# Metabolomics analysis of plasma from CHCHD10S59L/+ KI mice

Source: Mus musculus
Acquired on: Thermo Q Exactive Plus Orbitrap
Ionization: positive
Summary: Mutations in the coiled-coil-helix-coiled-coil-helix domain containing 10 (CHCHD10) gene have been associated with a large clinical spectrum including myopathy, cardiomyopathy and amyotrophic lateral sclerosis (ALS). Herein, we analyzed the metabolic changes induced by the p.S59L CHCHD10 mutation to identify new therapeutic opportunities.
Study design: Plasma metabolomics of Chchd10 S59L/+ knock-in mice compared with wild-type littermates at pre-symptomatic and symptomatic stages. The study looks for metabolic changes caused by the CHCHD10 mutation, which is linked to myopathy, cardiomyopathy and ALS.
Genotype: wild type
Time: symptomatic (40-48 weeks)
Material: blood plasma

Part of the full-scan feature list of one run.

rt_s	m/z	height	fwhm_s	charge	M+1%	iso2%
66	696.596	4.9e6	3	1	48	-
66	663.573	3.1e6	3	1	54	16
67	698.611	6.1e6	3	1	47	12
67	693.548	2.9e6	3	1	41	-
67	369.353	8.9e7	5	1	30	4
67	367.337	1.7e7	6	1	29	-
67	677.553	3.4e6	3	1	43	-
67	869.377	2.9e6	3	-	-	-
67	663.456	2.7e6	3	1	48	11
68	333.207	3.4e6	10	-	-	-
69	654.334	3.2e7	3	1	38	8
69	637.307	2.0e7	3	1	34	7
69	351.218	3.0e6	6	1	26	-
69	527.338	2.4e6	3	1	36	-
69	383.332	2.7e7	6	1	30	-
69	335.223	2.4e6	8	-	-	-
70	176.107	2.1e6	3	-	-	-
70	335.186	5.5e6	4	1	20	-
71	189.113	1.9e7	3	1	10	-
71	147.081	1.1e7	4	1	12	-
71	171.102	9.9e6	3	1	10	-
71	530.349	9.7e6	2	1	30	9
71	351.181	5.4e6	3	1	25	-
71	319.191	3.1e6	4	1	25	-
71	485.291	2.8e8	3	1	32	6
71	502.318	1.6e8	3	1	31	6
71	133.101	3.7e7	3	1	11	-
71	337.202	3.5e7	3	1	21	3
71	149.096	1.5e7	3	1	12	-
71	311.223	1.2e7	3	1	19	-
71	297.243	1.0e7	3	1	21	-
71	91.055	4.9e6	5	1	9	-
71	467.281	4.3e6	3	1	31	-
71	328.249	3.2e6	3	1	22	-
71	270.171	2.5e6	3	-	-	-
71	127.076	2.2e6	4	-	-	-
71	295.228	3.1e7	3	1	19	2
71	353.197	2.8e7	4	1	22	3
71	293.212	2.7e7	3	1	20	-
71	277.217	2.6e7	3	1	20	-
71	429.374	1.3e7	4	1	30	-
71	118.066	5.3e6	3	-	-	-
71	105.071	5.0e6	3	-	-	-
71	483.276	4.5e6	5	1	37	-
71	499.270	4.3e6	4	1	38	-
71	303.233	3.8e6	2	1	18	-
71	445.369	2.2e6	5	1	36	-
72	179.144	3.9e6	3	1	13	-
72	518.313	3.5e6	4	-	-	-
72	340.359	3.5e6	3	1	23	-
72	366.374	3.4e6	3	1	32	-
72	301.217	2.2e6	3	1	24	-
72	368.390	2.2e6	3	1	26	-
72	410.401	4.0e6	3	1	35	-
72	256.228	2.9e6	3	-	-	-
72	227.165	2.8e6	3	-	-	-
72	507.273	2.3e6	3	-	-	-
72	338.343	2.2e8	3	1	23	3
72	228.196	6.5e7	3	1	12	1
72	393.287	6.4e7	3	1	23	-
72	376.260	5.9e7	3	1	24	-
72	244.191	3.4e7	3	1	12	-
72	312.327	1.2e7	3	1	19	-
72	173.133	1.1e7	3	1	19	-
72	208.170	9.6e6	3	1	16	-
72	191.144	9.4e6	3	1	13	-
72	501.286	8.6e6	5	-	-	-
72	193.159	8.1e6	3	1	14	-
72	175.149	7.4e6	3	1	18	-
72	330.265	4.9e6	3	1	15	-
72	321.316	3.9e6	3	1	22	-
72	254.212	2.8e6	3	-	-	-
72	675.679	2.3e6	2	1	50	-
72	226.181	5.4e7	3	1	15	-
72	401.343	4.2e7	3	1	31	3
72	209.154	1.6e7	3	1	16	-
72	310.311	1.5e7	3	1	23	-
72	198.186	1.4e7	4	1	15	-
72	163.148	9.0e6	3	1	17	-
72	211.170	6.6e6	3	1	17	-
72	181.159	5.9e6	3	-	-	-
72	105.071	5.7e6	13	1	14	-
72	317.212	4.0e6	4	1	22	-
72	309.207	3.7e6	4	-	-	-
72	131.086	3.5e6	3	-	-	-
72	214.181	2.9e6	3	-	-	-
72	67.055	2.2e6	2	-	-	-
73	291.196	3.0e6	5	-	-	-
73	619.616	1.3e7	3	1	46	12
73	81.071	4.6e6	3	-	-	-
73	245.175	2.7e6	3	1	25	-
73	170.154	4.7e6	5	-	-	-
73	398.243	3.4e6	3	-	-	-
73	200.165	2.7e6	3	-	-	-
73	83.086	2.3e6	3	-	-	-
73	395.294	2.3e6	3	-	-	-
73	284.295	1.8e8	3	1	19	2
73	565.567	7.7e6	2	-	-	-
73	566.572	4.9e6	2	-	-	-
73	424.380	2.9e6	3	-	-	-
73	349.202	2.7e6	3	-	-	-
73	128.107	2.2e6	5	-	-	-
74	282.280	2.7e9	3	1	20	2
74	563.553	7.4e7	2	1	40	-
74	265.253	6.9e7	3	1	21	2
74	352.322	2.0e7	3	1	27	-
74	188.129	1.0e7	3	1	9	-
74	336.327	7.9e6	3	1	32	-
74	561.537	7.4e6	3	1	48	-
74	153.091	5.1e6	6	-	-	-
74	125.097	4.3e6	4	-	-	-
74	354.338	4.1e6	3	1	32	-
74	415.213	4.0e6	2	1	27	-
74	240.233	3.7e6	3	-	-	-
74	67.055	3.6e6	2	-	-	-
74	114.092	3.5e6	3	-	-	-
74	326.306	2.8e6	2	-	-	-
74	370.333	2.3e6	3	-	-	-
74	247.243	2.0e7	3	1	20	-
74	501.326	1.1e7	3	-	-	-
74	155.107	9.1e6	3	1	14	-
74	324.291	8.2e6	3	1	22	-
74	95.086	7.0e6	5	-	-	-
74	81.071	6.4e6	1	1	13	-
74	184.170	5.6e6	3	1	16	-
74	212.201	5.5e6	3	1	14	-
74	270.280	3.0e6	3	-	-	-
74	173.118	2.6e6	3	-	-	-
74	256.264	5.1e8	3	1	18	1
74	172.134	2.4e7	4	1	11	-
74	537.537	1.7e7	3	1	37	7
74	387.194	9.7e6	3	1	26	-
74	142.123	7.8e6	4	1	12	-
74	297.290	4.5e6	3	-	-	-
74	135.081	4.5e6	3	-	-	-
74	432.193	4.0e6	2	1	29	-
74	353.270	3.7e6	3	-	-	-
74	69.071	3.4e6	6	-	-	-
74	308.296	2.6e6	3	-	-	-
74	83.086	2.4e6	6	-	-	-
74	72.045	2.2e6	2	-	-	-
75	245.227	1.1e7	6	1	23	-
75	367.249	2.7e6	3	-	-	-
75	269.129	2.2e6	3	-	-	-
75	169.123	7.9e6	3	1	13	-
75	208.134	3.5e6	2	-	-	-
75	299.259	3.4e6	3	-	-	-
76	298.275	1.4e8	3	1	19	2
76	228.233	2.7e7	3	1	14	-
76	156.139	1.1e7	4	1	13	-
76	281.248	6.7e6	3	-	-	-
76	81.071	5.8e6	10	-	-	-
76	121.102	4.3e6	12	1	16	-
76	235.091	3.8e6	3	-	-	-
76	139.112	3.2e6	6	-	-	-
76	296.259	1.4e9	3	1	19	2
76	280.264	2.8e8	6	1	19	-
76	279.233	1.1e8	3	1	18	2
76	261.222	2.0e7	3	1	18	-
76	339.302	1.9e7	3	1	22	-
76	318.241	1.6e7	3	1	22	-
76	233.227	1.2e7	3	1	17	-
76	284.259	4.2e6	2	1	24	-
76	459.279	3.4e6	2	-	-	-
76	153.128	3.2e6	5	-	-	-
76	277.101	2.9e6	3	-	-	-
76	320.257	2.7e6	3	-	-	-
76	263.238	4.0e7	6	1	20	-
76	270.244	1.7e7	3	1	17	-
76	251.238	1.1e7	3	1	19	-
76	183.138	5.0e6	3	1	20	-
76	252.079	2.9e6	3	-	-	-
76	168.139	2.7e6	5	-	-	-
76	591.511	2.4e6	2	1	40	-
76	253.253	2.3e6	3	-	-	-
76	282.244	7.3e6	2	-	-	-
76	200.201	7.1e6	3	1	20	-
76	243.211	4.4e6	3	1	29	-
77	256.228	1.0e7	3	1	17	-
77	341.317	9.3e6	3	1	20	-
77	207.058	3.1e6	3	1	22	-
77	394.354	2.9e6	2	-	-	-
77	278.249	2.8e7	4	1	19	-
77	275.202	6.8e6	5	1	19	-
77	294.216	4.3e6	4	-	-	-
77	268.228	3.6e6	3	-	-	-
77	209.073	2.4e6	3	-	-	-
77	310.239	1.2e8	3	1	18	2
77	292.228	8.4e7	4	1	19	-
77	435.396	1.8e7	3	1	26	-
77	332.221	2.6e6	4	-	-	-
77	343.333	2.4e6	3	-	-	-
77	517.321	2.3e6	3	-	-	-
78	254.212	9.0e6	3	1	21	-
78	458.349	3.4e6	2	1	28	-
78	291.217	2.7e6	3	-	-	-
78	478.199	2.5e6	3	1	44	-
78	251.103	2.4e6	3	-	-	-
78	151.112	3.4e6	7	-	-	-
78	409.380	4.8e6	2	1	31	-
78	165.164	3.6e6	3	-	-	-
78	251.140	2.2e6	2	-	-	-
78	97.102	2.1e6	3	-	-	-
79	228.197	3.0e8	3	1	15	1
79	193.159	3.9e7	3	1	13	-
79	175.149	3.2e7	2	1	14	-
79	211.170	3.1e7	3	1	13	-
79	242.212	6.7e6	3	1	11	-
79	254.249	5.6e6	4	1	18	-
79	149.133	4.9e6	10	-	-	-
79	123.081	3.4e6	6	-	-	-
79	227.212	3.3e6	3	-	-	-
79	210.186	2.9e6	4	1	20	-
79	355.296	2.6e6	4	-	-	-
79	229.181	2.4e6	3	-	-	-
79	314.270	2.3e7	4	1	21	-
79	276.233	2.0e7	3	1	19	-
79	251.086	1.2e7	3	-	-	-
79	391.180	1.1e7	2	1	23	32
79	240.196	5.5e6	3	-	-	-
79	151.149	4.7e6	3	-	-	-
79	438.380	3.7e6	3	1	26	-
79	334.236	3.6e6	3	1	19	-
79	259.206	3.2e6	4	-	-	-
79	425.412	2.1e6	2	1	43	-
79	294.244	1.5e8	6	1	19	-
79	197.154	1.4e7	3	1	11	-
79	161.133	1.2e7	3	1	15	-
79	196.170	3.9e6	3	1	15	-
79	215.165	3.4e6	3	-	-	-
79	214.181	1.1e8	3	1	13	1
79	312.254	2.8e7	6	1	21	-
79	179.144	1.3e7	3	1	14	-
79	144.139	5.3e6	2	1	12	-
80	393.195	2.3e7	3	1	21	27
80	326.234	8.6e6	4	1	19	-
80	315.135	5.1e6	3	-	-	-
80	328.249	4.7e6	6	1	18	-
80	449.375	3.6e6	3	1	36	-
80	306.207	3.4e6	4	1	20	-
80	203.140	3.2e6	2	-	-	-
80	245.150	3.0e6	2	-	-	-
80	278.095	2.9e6	2	-	-	-
80	336.174	2.7e6	2	-	-	-
80	357.312	2.6e6	3	1	20	-
80	226.181	3.4e7	2	1	13	-
80	244.191	1.1e7	2	1	13	-
80	254.095	4.3e6	3	1	14	34
80	324.218	3.5e6	5	-	-	-
80	180.175	2.7e6	2	-	-	-
80	137.133	2.1e6	9	-	-	-
80	305.187	2.5e6	2	1	23	-
80	200.165	3.3e7	2	1	11	-
80	183.139	6.1e6	2	1	13	-
81	316.286	4.8e6	2	1	23	-
81	268.074	3.8e6	2	1	19	32
81	147.117	6.3e6	4	1	12	-
81	165.128	6.0e6	3	-	-	-
81	439.391	5.9e6	2	1	30	-
81	226.144	5.3e6	4	1	13	-
81	502.375	4.7e6	2	1	30	-
81	85.066	2.1e6	5	-	-	-
81	186.149	1.9e7	2	1	10	-
81	210.149	1.6e7	2	1	13	-
81	202.144	1.5e7	2	1	9	-
81	135.117	1.4e7	2	1	11	-
81	228.160	1.3e7	2	1	13	-
81	181.123	1.2e7	2	1	11	-
81	182.154	1.2e7	3	1	11	-
81	199.145	5.5e6	2	-	-	-
81	163.112	4.8e6	2	1	13	-
81	169.123	3.7e6	2	-	-	-
81	268.228	3.4e6	2	1	20	-
81	123.117	3.2e6	9	-	-	-
81	145.102	2.9e6	2	-	-	-
81	379.179	2.4e6	2	1	23	28
81	198.149	4.8e7	2	1	12	-
81	212.165	3.1e7	2	1	13	-
81	195.138	1.2e7	2	1	13	-
81	181.026	9.2e6	2	-	-	-
81	153.128	4.4e6	2	-	-	-
81	216.160	3.7e6	2	1	12	-
81	170.154	2.4e6	3	-	-	-
81	177.128	2.3e6	6	-	-	-
81	196.134	2.2e6	3	-	-	-
82	482.407	2.2e6	3	-	-	-
82	207.160	1.6e7	2	1	11	-
82	224.186	2.3e6	2	-	-	-
82	171.150	7.7e6	3	-	-	-
82	216.196	6.8e6	2	1	15	-
82	194.115	2.4e6	2	-	-	-
83	172.134	4.3e8	2	1	10	-
83	109.102	1.8e8	2	1	9	-
83	155.107	1.7e8	2	1	10	1
83	173.118	3.5e7	3	1	10	-
83	67.055	2.0e7	2	1	6	-
83	137.096	1.7e7	2	1	10	-
83	119.086	1.4e7	2	1	9	-
83	184.134	6.3e6	3	1	11	-
83	127.112	4.4e6	2	-	-	-
83	111.081	4.2e6	2	-	-	-
83	174.055	3.8e6	2	-	-	-
83	71.050	2.2e6	3	-	-	-
83	118.066	1.3e7	4	1	11	-
83	107.086	1.2e7	3	1	9	10
83	154.123	4.0e6	2	-	-	-
83	83.086	3.3e6	2	-	-	-
83	280.228	3.3e6	2	1	21	-
83	117.070	3.3e6	4	-	-	-
83	546.402	2.4e6	2	-	-	-
83	330.265	2.3e6	4	1	23	-
83	79.055	2.3e6	2	-	-	-
83	753.557	2.1e6	3	2	89	-
83	170.118	1.7e8	3	1	10	-
83	95.086	3.5e7	3	1	7	-
83	188.129	3.2e7	3	1	11	-
83	142.123	3.2e7	2	1	10	-
83	124.113	2.9e7	2	1	9	-
83	353.281	2.4e7	2	1	24	2
83	297.255	2.2e7	2	1	17	-
83	141.091	2.0e7	3	1	9	-
83	530.316	1.9e7	2	1	33	34
83	153.091	1.1e7	3	1	9	-
83	381.312	8.9e6	2	1	28	-
83	152.107	8.6e6	3	1	11	-
83	135.081	7.2e6	2	1	11	-
83	546.311	4.4e6	2	1	32	36
83	93.071	3.2e6	4	-	-	-
83	516.300	3.1e6	2	1	39	45
83	688.506	3.1e6	2	2	64	-
83	695.514	2.8e6	3	2	69	-
84	158.118	5.0e7	3	1	9	-
84	308.223	2.4e7	3	1	26	-
84	339.265	1.5e7	2	1	25	-
84	290.212	1.2e7	2	1	20	-
84	365.281	6.4e6	2	1	24	-
84	273.186	5.9e6	2	1	24	-
84	351.265	3.6e6	3	1	19	-
84	367.297	3.3e6	2	1	22	-
84	262.217	3.0e6	2	-	-	-
84	717.527	2.9e6	3	2	69	-
84	775.570	2.8e6	3	2	73	-
84	746.549	2.8e6	3	2	82	-
84	159.102	2.7e6	3	-	-	-
84	724.536	2.5e6	2	2	81	-
84	630.464	2.5e6	2	2	47	-
84	255.175	2.5e6	2	-	-	-
84	768.561	2.3e6	3	2	76	-
84	637.471	2.2e6	3	2	94	-
84	325.249	5.8e8	3	1	20	2
84	291.196	5.1e6	2	1	22	-
84	251.186	3.9e6	3	1	17	-
84	272.202	3.4e6	2	1	21	-
84	659.484	2.7e6	2	1	31	-
84	367.260	2.6e6	3	1	29	-
84	666.492	2.4e6	3	2	81	-
84	782.578	2.4e6	2	2	71	-
84	355.260	2.2e6	3	-	-	-
84	341.245	3.0e7	4	1	19	2
84	240.079	2.4e7	3	1	15	35
84	347.232	1.9e7	6	1	19	3
84	223.053	1.2e7	3	1	12	32
84	205.042	3.2e6	3	1	18	34
84	564.322	2.9e6	3	1	33	40
84	295.239	2.8e6	2	-	-	-
85	313.250	3.1e6	3	-	-	-
85	339.229	4.2e7	5	1	20	-
85	156.102	4.7e6	8	1	9	-
85	322.202	2.2e6	4	-	-	-
85	311.234	1.1e8	5	1	19	2
85	363.227	2.3e6	4	-	-	-
85	276.197	2.2e6	3	1	21	-
85	333.216	5.3e6	6	1	18	-
86	294.207	3.6e6	5	1	33	-
86	144.102	3.5e6	6	1	8	-
87	361.211	2.7e6	7	-	-	-
88	309.218	4.0e6	12	1	21	-
89	125.097	1.2e7	9	1	10	-
89	143.107	8.5e6	8	-	-	-
89	349.211	3.1e6	5	1	21	-
89	97.102	3.1e6	6	-	-	-
89	160.134	4.2e7	8	1	9	-
89	327.229	2.0e7	12	1	21	-
90	105.034	4.2e6	3	-	-	-
90	180.066	3.8e6	3	1	10	-
91	616.179	7.4e6	6	1	40	-
91	116.071	3.0e6	3	-	-	-
92	118.066	2.5e6	5	-	-	-
92	370.308	8.5e6	10	-	-	-
93	222.069	1.1e7	7	1	14	31
93	205.042	4.7e6	8	-	-	-
94	295.239	2.2e6	7	1	20	-
94	409.190	2.2e6	3	1	24	35
95	114.092	4.7e6	6	-	-	-
95	356.292	3.2e6	7	1	22	-
95	297.218	7.6e6	12	1	19	-
95	386.138	7.1e6	7	1	22	31
95	220.119	5.2e6	4	1	10	-
96	254.095	1.5e7	9	1	15	31
96	325.213	4.8e6	14	-	-	-
